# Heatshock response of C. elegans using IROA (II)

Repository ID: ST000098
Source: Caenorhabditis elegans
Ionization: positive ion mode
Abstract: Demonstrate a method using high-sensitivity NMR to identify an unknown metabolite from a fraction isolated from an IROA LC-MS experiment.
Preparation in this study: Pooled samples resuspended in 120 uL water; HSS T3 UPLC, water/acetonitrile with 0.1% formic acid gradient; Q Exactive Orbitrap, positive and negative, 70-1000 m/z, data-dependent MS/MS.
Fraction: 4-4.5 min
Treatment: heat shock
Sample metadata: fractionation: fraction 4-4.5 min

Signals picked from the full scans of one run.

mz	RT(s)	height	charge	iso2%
790.591	790	1.1e6	1	-
392.337	790	6.7e5	-	-
746.563	794	1.9e6	1	-
703.540	797	1.3e6	-	-
658.510	801	5.7e6	1	9
702.536	801	3.1e6	-	-
793.662	801	9.3e5	-	-
269.190	804	6.0e5	1	-
827.775	804	1.0e6	-	-
790.651	805	2.2e6	-	-
526.397	808	5.3e5	1	-
571.461	809	5.2e6	1	3
482.369	809	9.4e5	1	-
644.495	809	5.7e5	1	-
339.289	810	5.2e5	1	-
438.345	811	1.3e6	1	-
350.290	811	1.2e6	1	-
355.246	811	7.3e5	1	-
824.764	812	5.9e5	-	-
791.655	813	2.3e6	-	-
774.660	813	1.2e6	-	-
775.663	813	1.1e6	-	-
810.780	813	5.5e5	-	-
394.317	813	1.9e6	1	-
828.778	813	1.1e6	-	-
600.468	813	1.1e6	1	-
829.782	813	1.1e6	-	-
826.771	813	9.1e5	-	-
531.387	813	7.1e5	-	-
842.795	813	7.0e5	-	-
773.653	813	6.3e5	-	-
399.272	813	5.5e5	1	-
95.060	816	7.6e5	-	-
843.799	816	7.6e5	-	-
825.768	816	7.3e5	-	-
487.360	816	2.1e6	1	-
830.786	817	8.0e5	-	-
484.411	817	2.0e6	1	-
556.442	817	1.7e6	1	7
466.410	818	9.0e5	-	-
421.352	819	1.8e6	-	-
444.338	819	1.4e6	-	-
223.206	820	7.8e5	-	-
329.159	820	9.0e5	1	-
422.356	820	4.8e5	-	-
443.334	821	5.7e6	-	-
425.215	821	3.2e6	1	4
512.416	821	2.6e6	1	6
840.788	821	5.6e5	-	-
355.282	822	3.3e6	-	-
423.387	822	5.9e5	-	-
82.053	822	8.0e5	-	-
422.384	823	2.3e6	-	-
435.379	824	5.7e5	1	-
351.330	824	4.9e6	1	2
805.671	824	1.7e6	-	-
356.285	824	8.4e5	1	-
839.785	824	4.7e5	-	-
468.390	824	4.1e6	1	5
731.577	825	6.7e5	-	-
812.788	825	6.0e5	-	-
807.677	825	6.7e5	1	-
792.658	825	1.7e6	-	-
732.581	825	5.6e5	-	-
845.806	825	4.9e5	-	-
789.647	826	1.1e6	-	-
803.664	826	8.0e5	-	-
841.792	826	6.7e5	-	-
476.395	826	5.0e5	-	-
424.363	827	5.3e6	1	4
429.319	827	5.1e5	1	-
804.667	828	1.7e6	-	-
806.674	828	1.2e6	-	-
378.358	828	1.2e6	-	-
813.792	828	5.7e5	-	-
212.118	828	5.2e5	-	-
730.571	828	4.8e5	-	-
81.045	828	2.7e6	-	-
844.802	828	6.4e5	-	-
391.353	828	4.8e5	-	-
380.337	830	4.1e6	1	4
363.310	830	8.8e5	1	-
319.284	830	2.1e6	1	-
336.311	831	5.1e6	1	2
341.266	831	7.7e5	1	-
275.258	831	7.1e5	1	-
297.240	831	5.5e5	1	-
300.290	831	9.3e5	1	-
292.285	831	5.4e5	1	-
84.081	843	3.3e6	-	-
540.447	855	7.0e5	1	-
584.473	855	5.5e5	1	-
496.421	857	9.0e5	1	-
408.368	858	5.9e5	-	-
452.395	858	7.9e5	1	-
88.076	860	3.7e6	-	-
90.977	860	3.5e6	-	-
226.951	860	1.7e6	1	-
158.964	861	9.0e5	-	-
132.003	861	5.4e5	-	-
238.166	861	7.2e5	-	-
125.986	862	4.3e6	-	-
124.087	863	4.7e6	1	-
288.922	863	1.2e6	-	-
125.071	863	1.2e6	-	-
109.124	863	8.0e5	-	-
73.076	863	7.8e5	-	-
81.520	863	2.6e6	-	-
261.961	863	5.2e5	-	-
84.959	864	1.7e6	-	-
192.062	864	5.1e6	1	15
152.036	864	2.5e6	1	8
235.000	864	1.7e6	1	-
123.040	864	9.6e5	1	10
165.051	864	9.1e5	-	-
94.545	864	6.8e5	-	-
93.121	864	5.6e5	-	-
90.526	864	5.5e6	-	-
307.954	864	1.6e6	1	14
110.009	864	1.1e6	1	15
254.994	864	7.5e5	-	-
247.167	864	6.8e5	-	-
169.046	864	6.0e5	-	-
193.062	864	4.8e5	-	-
239.967	865	2.2e6	1	14
114.558	865	9.7e5	-	-
94.546	865	7.5e5	-	-
164.067	865	6.8e5	-	-
89.107	865	6.6e5	-	-
84.959	865	2.8e6	-	-
105.042	865	2.2e6	-	-
369.925	865	1.1e6	1	20
95.044	865	9.6e5	-	-
499.882	865	5.5e5	-	-
437.912	865	4.7e5	-	-
410.951	865	9.4e5	1	17
175.003	865	6.3e5	-	-
453.890	866	1.8e6	-	-
412.863	866	1.2e6	-	-
542.821	866	5.9e5	-	-
226.050	866	4.9e5	-	-
84.959	866	3.0e6	-	-
168.010	866	1.9e6	-	-
82.022	866	1.0e6	-	-
116.143	866	9.7e5	-	-
143.060	866	7.6e5	-	-
489.861	866	6.1e5	-	-
389.895	866	5.8e5	-	-
70.013	866	5.3e5	-	-
181.028	866	5.8e6	1	-
426.929	866	5.2e6	-	-
273.955	866	2.4e6	-	-
154.005	866	2.3e6	-	-
515.860	866	2.3e6	1	-
350.892	866	1.7e6	-	-
341.436	866	1.6e6	-	-
269.960	866	1.4e6	-	-
259.937	866	1.4e6	-	-
344.875	866	1.3e6	-	-
123.046	866	1.3e6	-	-
180.044	866	1.2e6	-	-
474.833	866	1.1e6	-	-
400.930	866	1.1e6	-	-
222.055	866	1.0e6	-	-
140.002	866	9.9e5	-	-
195.032	866	9.5e5	-	-
399.918	866	9.1e5	-	-
132.063	866	7.2e5	-	-
406.415	866	6.5e5	-	-
209.037	866	6.2e5	-	-
123.545	866	5.2e5	-	-
448.834	866	4.8e5	-	-
185.023	867	4.9e6	1	-
282.905	867	4.7e6	-	-
124.087	867	3.5e6	-	-
214.917	867	3.3e6	-	-
104.030	867	3.0e6	-	-
97.991	867	2.5e6	-	-
359.903	867	2.2e6	-	-
310.986	867	2.0e6	-	-
300.964	867	1.9e6	1	-
111.541	867	1.6e6	-	-
212.032	867	1.6e6	-	-
129.979	867	1.2e6	-	-
186.019	867	1.1e6	-	-
213.018	867	6.2e5	-	-
197.967	867	5.0e5	-	-
102.533	867	1.9e6	-	-
103.032	867	9.1e5	-	-
386.864	867	6.6e5	-	-
146.499	867	5.3e5	-	-
427.891	867	7.5e5	-	-
315.941	868	4.9e5	-	-
167.019	868	1.4e6	-	-
167.001	868	5.5e5	-	-
149.931	869	1.0e6	-	-
125.982	869	8.3e5	-	-
401.874	869	5.5e5	-	-
166.098	869	4.9e5	-	-
185.983	869	1.5e6	-	-
